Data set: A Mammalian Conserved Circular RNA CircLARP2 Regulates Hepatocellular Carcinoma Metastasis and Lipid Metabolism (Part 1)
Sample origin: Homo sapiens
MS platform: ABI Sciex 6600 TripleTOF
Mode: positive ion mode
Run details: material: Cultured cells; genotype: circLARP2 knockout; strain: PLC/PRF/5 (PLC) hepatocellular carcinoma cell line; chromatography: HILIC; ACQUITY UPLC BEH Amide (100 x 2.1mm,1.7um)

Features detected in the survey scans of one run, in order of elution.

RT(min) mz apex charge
8.07 785.5090 4.5e6 1
8.07 1508.0627 2.2e6 -
8.07 1382.0204 1.8e6 -
8.07 1380.7945 1.8e6 1
8.08 301.8289 2.3e6 -
8.08 722.0117 1.8e6 -
8.10 1408.0317 1.5e7 1
8.10 742.4761 1.3e7 1
8.10 1430.0123 1.0e7 1
8.10 808.5109 9.4e6 1
8.10 794.4894 7.8e6 1
8.10 719.5688 3.9e6 -
8.10 717.5242 3.8e6 -
8.10 860.6067 3.8e6 1
8.10 788.4718 3.0e6 1
8.10 881.5877 2.8e6 -
8.10 660.4947 1.8e6 -
8.10 1359.8153 1.8e6 1
8.10 736.5473 1.8e6 -
8.11 667.4279 2.8e6 -
8.11 301.8253 2.8e6 -
8.11 856.4600 2.5e6 -
8.11 256.2626 2.3e6 -
8.11 850.5948 2.0e6 -
8.13 518.4918 1.8e6 -
8.15 882.5879 3.9e6 1
8.15 794.5558 2.0e6 -
8.16 856.5079 2.4e6 -
8.18 1564.0461 1.8e6 -
8.19 876.5575 1.5e7 1
8.19 881.5125 1.3e7 1
8.19 904.5829 8.0e6 1
8.19 776.5191 6.5e6 1
8.19 857.5119 5.9e6 1
8.19 880.5852 4.8e6 -
8.19 903.4946 4.3e6 1
8.19 736.4899 3.7e6 1
8.19 897.4800 2.9e6 -
8.19 337.2727 1.7e6 -
8.21 834.5259 1.4e7 1
